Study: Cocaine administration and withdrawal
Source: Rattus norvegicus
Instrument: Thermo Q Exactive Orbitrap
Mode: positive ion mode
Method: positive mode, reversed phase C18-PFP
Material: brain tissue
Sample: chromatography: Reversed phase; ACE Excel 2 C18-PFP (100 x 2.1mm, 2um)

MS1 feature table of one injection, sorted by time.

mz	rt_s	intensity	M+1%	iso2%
311.2	50	3.9e4	-	-
384.0	50	7.1e4	21	6
306.1	51	5.4e4	16	10
189.1	51	3.2e4	-	-
212.2	51	6.9e4	-	-
123.1	51	6.8e4	-	-
204.1	51	6.1e4	-	-
80.3	52	3.5e4	-	-
196.1	52	3.4e4	-	-
182.0	52	2.8e4	-	-
226.1	52	2.5e4	-	-
198.1	53	1.1e5	-	-
391.1	53	3.2e4	33	24
130.2	53	7.0e4	-	-
351.2	53	4.7e4	35	-
764.6	53	1.1e5	37	10
648.7	53	9.1e4	25	7
152.1	53	5.4e4	-	-
135.1	53	4.2e4	-	-
765.6	53	3.8e4	31	-
251.2	54	2.5e4	-	-
267.2	54	8.8e4	16	-
180.1	54	5.2e4	-	-
337.1	55	4.6e4	22	-
143.2	55	7.0e4	-	-
249.2	56	8.2e4	22	-
212.1	56	6.7e4	-	-
214.1	56	2.6e4	-	-
434.0	56	1.1e5	17	10
416.8	56	1.1e5	18	-
391.1	56	3.6e4	20	-
257.1	56	5.6e4	-	-
100.1	56	3.6e4	-	-
416.2	56	2.6e4	-	-
141.1	57	1.2e5	14	-
648.8	57	7.2e4	33	12
683.2	57	6.3e4	-	-
720.0	57	4.8e4	25	10
256.2	57	4.4e4	-	-
348.2	57	4.0e4	24	-
320.2	57	2.8e4	-	-
739.5	57	2.4e4	-	-
207.1	57	7.3e4	-	-
247.2	57	2.8e4	-	-
456.0	58	5.9e4	37	-
534.0	58	3.4e4	-	-
251.0	58	2.6e4	-	-
175.8	59	1.2e5	19	-
234.2	59	1.2e5	-	-
178.0	59	8.4e4	-	-
209.2	59	4.7e4	-	-
360.5	59	1.0e5	17	-
158.8	59	4.2e4	-	-
318.9	59	4.0e4	36	-
488.0	59	2.9e4	-	-
297.9	60	2.4e4	-	-
157.1	60	6.5e4	-	-
265.1	60	4.7e4	-	-
233.2	60	4.4e4	-	-
425.0	60	3.7e4	-	-
946.1	61	6.1e4	43	17
238.1	61	3.3e4	-	-
443.2	61	2.9e4	-	-
173.1	61	2.6e4	-	-
242.6	61	2.5e4	-	-
219.1	61	6.4e4	-	-
926.7	61	4.2e4	-	-
856.4	61	4.0e4	-	-
855.6	61	3.6e4	-	-
487.7	61	2.6e4	52	-
882.1	62	4.3e4	-	-
837.3	62	3.3e4	71	-
248.1	62	3.2e4	-	-
148.1	62	9.1e4	-	-
217.2	62	8.4e4	17	-
104.2	62	8.1e4	-	-
188.1	62	2.6e4	-	-
245.1	63	5.9e4	-	-
196.0	63	2.9e4	-	-
132.2	63	2.4e4	-	-
845.4	63	1.1e5	-	-
810.8	63	8.0e4	35	12
641.7	63	5.3e4	-	-
857.2	63	2.5e4	-	-
454.2	64	3.9e4	16	-
227.7	64	6.1e4	-	-
167.2	64	3.3e4	-	-
168.1	65	8.4e4	-	-
252.2	65	8.6e4	18	-
324.2	65	6.9e4	18	8
192.2	65	4.1e4	-	-
182.0	65	2.9e4	-	-
166.7	66	1.1e5	-	-
203.2	66	1.0e5	-	-
229.9	66	3.4e4	-	-
298.9	66	3.3e4	-	-
332.0	66	4.0e4	-	-
246.2	66	3.6e4	-	-
912.7	66	3.5e4	-	-
292.2	66	3.4e4	-	-
995.7	66	2.5e4	-	-
186.1	66	9.7e4	-	-
928.1	66	4.6e4	42	-
935.5	66	4.3e4	-	-
843.8	66	4.2e4	-	-
852.6	66	3.5e4	-	-
851.4	66	3.4e4	-	-
919.0	66	3.2e4	-	-
995.3	66	3.1e4	-	-
160.2	66	2.7e4	-	-
521.5	66	2.6e4	-	-
352.8	67	1.2e5	31	-
933.4	67	8.4e4	-	-
227.0	67	6.2e4	-	-
756.1	67	3.8e4	-	-
838.5	67	3.6e4	-	-
202.0	67	3.4e4	-	-
226.7	67	6.7e4	-	-
925.5	67	5.4e4	-	-
849.0	67	4.4e4	43	-
932.5	67	3.1e4	-	-
756.5	67	3.1e4	64	-
274.8	67	3.1e4	-	-
841.8	67	2.5e4	-	-
924.5	68	5.2e4	-	-
839.9	68	4.6e4	-	-
212.8	68	3.8e4	-	-
992.9	68	1.1e5	21	-
304.2	68	9.4e4	-	-
107.2	68	8.1e4	-	-
136.2	68	6.7e4	-	-
916.4	68	6.2e4	26	-
824.0	68	6.0e4	62	-
213.0	68	4.1e4	-	-
671.1	68	3.4e4	-	-
908.4	68	3.2e4	39	-
320.4	68	2.9e4	-	-
655.1	68	2.5e4	-	-
487.8	68	8.5e4	-	-
533.6	68	7.9e4	-	-
327.7	68	6.8e4	14	-
349.9	68	6.7e4	31	-
301.9	68	4.1e4	-	-
899.9	68	3.3e4	-	-
822.9	68	2.4e4	-	-
701.3	69	4.6e4	52	-
365.8	69	4.1e4	25	-
920.7	69	3.2e4	-	-
984.5	69	3.0e4	20	-
176.1	69	7.9e4	-	-
289.0	69	7.6e4	27	17
261.2	69	7.2e4	-	-
990.2	69	6.7e4	-	-
258.1	69	8.9e4	-	-
250.1	69	8.0e4	21	-
273.1	69	5.1e4	-	-
454.1	69	4.2e4	44	-
259.0	69	3.8e4	-	-
316.8	69	3.2e4	25	-
262.2	69	2.9e4	-	-
334.0	69	2.8e4	-	-
275.0	69	2.5e4	-	-
224.1	70	7.2e4	-	-
113.2	70	7.2e4	-	-
250.2	70	5.2e4	-	-
247.2	70	4.1e4	-	-
215.1	70	4.0e4	-	-
360.1	70	3.1e4	-	-
189.1	70	3.0e4	-	-
99.2	70	2.7e4	-	-
94.2	71	6.9e4	-	-
148.3	71	3.2e4	-	-
164.1	71	5.7e4	-	-
175.2	71	5.1e4	-	-
80.3	72	9.5e4	-	-
182.0	72	6.1e4	-	-
162.1	72	3.8e4	-	-
103.2	72	3.7e4	-	-
576.9	73	4.1e4	-	-
319.2	73	3.3e4	26	22
429.0	73	2.4e4	-	-
594.2	73	2.8e4	-	-
252.2	73	2.5e4	-	-
675.9	73	6.3e4	40	26
92.1	73	5.0e4	-	-
144.2	73	4.7e4	-	-
267.3	73	2.6e4	-	-
648.8	74	9.5e4	25	11
667.2	74	9.5e4	-	-
675.1	74	8.3e4	-	-
238.1	74	6.4e4	-	-
649.6	74	4.7e4	22	9
810.5	74	2.8e4	-	-
235.9	74	2.4e4	-	-
317.9	74	8.7e4	-	-
657.2	74	4.6e4	-	-
896.5	74	3.3e4	-	-
317.4	75	1.1e5	-	-
837.1	75	9.4e4	57	22
729.9	75	7.6e4	-	-
204.1	75	4.1e4	-	-
318.3	75	4.0e4	-	-
765.6	75	3.7e4	39	-
909.2	75	3.1e4	-	-
406.1	75	3.1e4	-	-
248.2	75	2.9e4	-	-
262.2	75	2.5e4	26	-
730.5	75	1.0e5	11	5
811.0	75	9.0e4	23	-
819.4	75	7.9e4	-	-
756.8	75	5.4e4	-	-
973.1	75	5.1e4	68	20
811.5	75	5.0e4	23	-
847.3	75	4.9e4	-	-
208.1	75	4.3e4	-	-
846.5	75	3.6e4	-	-
255.7	75	3.5e4	-	-
339.0	75	2.4e4	-	-
432.5	76	6.4e4	-	-
821.7	76	5.4e4	-	-
892.1	76	5.3e4	42	-
304.2	76	4.5e4	21	-
919.2	76	4.5e4	-	-
972.9	76	4.4e4	78	-
324.1	76	3.9e4	-	-
977.1	76	7.7e4	-	-
360.3	76	7.2e4	-	-
927.6	76	4.0e4	-	-
999.1	76	3.9e4	-	-
920.7	76	2.7e4	-	-
985.9	77	7.0e4	28	-
96.1	77	6.4e4	-	-
478.2	77	5.8e4	26	-
338.4	77	3.6e4	-	-
904.9	77	2.9e4	-	-
983.7	77	4.1e4	26	-
358.5	77	7.4e4	-	-
205.2	77	5.3e4	-	-
177.2	77	5.0e4	-	-
176.2	77	3.3e4	-	-
386.1	77	2.9e4	-	-
409.2	77	2.7e4	36	-
376.2	78	5.9e4	20	19
253.1	78	3.2e4	-	-
361.1	78	3.1e4	-	-
200.1	78	2.7e4	-	-
368.9	78	6.4e4	-	-
161.3	78	6.1e4	-	-
369.8	78	4.8e4	-	-
146.3	78	3.0e4	-	-
515.4	78	2.4e4	-	-
288.7	79	7.7e4	-	-
240.5	79	7.4e4	-	-
148.1	79	6.7e4	-	-
283.2	79	3.1e4	-	-
157.2	80	5.7e4	-	-
193.3	80	5.7e4	-	-
189.1	80	3.7e4	-	-
282.2	80	3.3e4	-	-
276.2	80	3.3e4	-	-
499.2	80	3.2e4	-	-
261.8	80	8.2e4	-	-
385.1	80	4.2e4	-	-
113.2	80	4.0e4	-	-
542.0	80	3.2e4	21	-
337.2	80	2.8e4	-	-
476.8	80	2.5e4	-	-
918.3	80	8.3e4	29	-
330.0	80	5.8e4	-	-
240.2	80	5.3e4	-	-
614.4	80	2.7e4	47	-
268.1	81	8.1e4	-	-
669.2	81	4.8e4	-	-
302.9	81	4.3e4	-	-
669.8	81	3.2e4	-	-
238.1	81	1.2e5	-	-
190.1	81	1.1e5	-	-
402.1	81	2.8e4	42	-
269.2	81	2.8e4	-	-
544.0	81	2.6e4	41	-
206.2	82	1.1e5	-	-
205.2	82	5.5e4	-	-
203.1	82	3.8e4	-	-
344.1	82	3.0e4	-	-
209.9	82	2.8e4	-	-
278.1	82	9.8e4	26	-
235.0	82	4.3e4	-	-
95.4	82	4.2e4	-	-
194.3	82	2.9e4	-	-
550.8	82	2.7e4	-	-
361.1	82	1.2e5	27	-
579.4	82	6.0e4	40	8
290.3	82	3.1e4	-	-
510.1	83	8.4e4	27	8
220.7	83	8.0e4	-	-
232.2	83	3.9e4	-	-
530.2	83	3.5e4	29	-
260.1	83	2.8e4	-	-
439.9	83	8.4e4	-	-
180.2	83	7.7e4	-	-
353.6	83	6.8e4	22	14
293.6	83	6.2e4	-	-
253.0	83	5.0e4	-	-
150.2	83	4.9e4	-	-
189.2	83	4.2e4	-	-
482.6	83	3.2e4	-	-
314.1	83	2.5e4	-	-
258.0	83	9.2e4	-	-
236.1	83	4.7e4	-	-
101.1	83	4.7e4	-	-
364.1	83	4.1e4	-	-
408.1	83	4.1e4	-	-
324.9	83	3.1e4	-	-
141.2	83	2.9e4	-	-
418.0	83	2.5e4	-	-
218.1	84	4.2e4	-	-
226.2	84	4.1e4	-	-
319.2	84	3.3e4	-	-
389.2	84	2.7e4	-	-
159.1	84	2.5e4	-	-
198.1	84	7.2e4	-	-
335.1	84	5.2e4	-	-
287.1	84	4.3e4	-	-
217.1	84	3.8e4	-	-
388.1	84	2.7e4	-	-
358.1	84	2.6e4	-	-
397.0	85	3.7e4	-	-
230.2	85	3.5e4	-	-
334.4	85	2.9e4	-	-
367.6	85	2.9e4	-	-
377.3	85	2.7e4	-	-
429.8	85	4.6e4	-	-
199.1	85	3.1e4	-	-
259.1	86	8.3e4	-	-
260.2	86	5.3e4	-	-
208.1	86	4.1e4	-	-
175.2	86	7.3e4	-	-
348.2	86	2.5e4	-	-
219.2	87	3.8e4	-	-
239.2	87	3.2e4	-	-
224.1	87	2.9e4	-	-
657.5	87	2.5e4	-	-
268.1	87	1.1e5	-	-
176.2	87	5.9e4	-	-
305.0	87	4.8e4	-	-
343.0	87	4.5e4	-	-
503.2	87	4.1e4	-	-
446.1	87	3.5e4	42	-
568.8	87	3.0e4	37	-
406.2	87	2.4e4	-	-
586.0	87	2.4e4	-	-
189.9	88	7.8e4	-	-
699.9	88	6.7e4	20	-
172.3	88	5.4e4	-	-
501.1	88	5.0e4	31	-
334.0	88	4.4e4	-	-
453.2	88	3.8e4	-	-
504.3	88	3.6e4	-	-
455.5	88	2.9e4	-	-
293.9	88	2.9e4	-	-
230.9	88	2.6e4	-	-
192.0	88	9.6e4	-	-
341.8	88	6.5e4	-	-
189.0	88	6.1e4	-	-
276.1	88	3.9e4	-	-
191.1	88	3.8e4	-	-
304.1	88	3.4e4	-	-
512.0	88	3.3e4	-	-
237.1	88	3.1e4	-	-
288.1	89	8.7e4	-	-
352.3	89	3.5e4	23	-
390.0	89	2.6e4	-	-
391.2	89	4.1e4	-	-
201.1	89	3.2e4	-	-
365.3	89	2.4e4	-	-
245.1	89	3.3e4	-	-
593.1	89	3.1e4	-	-
551.0	90	1.2e5	-	-
566.9	90	7.0e4	-	-
215.3	90	2.7e4	-	-
98.0	90	2.5e4	-	-
83.0	90	2.5e4	-	-
176.2	90	6.7e4	-	-
431.1	90	5.1e4	19	-
820.1	90	3.4e4	-	-
699.9	90	3.1e4	-	-
138.2	91	7.4e4	-	-
831.9	91	2.7e4	-	-
965.8	91	2.5e4	-	-
194.9	91	1.0e5	-	-
564.8	91	3.9e4	43	-
303.1	91	3.2e4	-	-
322.2	91	2.5e4	-	-
193.0	91	7.4e4	-	-
576.0	91	3.5e4	-	-
189.0	92	4.7e4	-	-
418.3	92	2.7e4	-	-
375.2	92	1.2e5	20	-
189.8	92	1.0e5	-	-
383.0	92	2.7e4	29	-
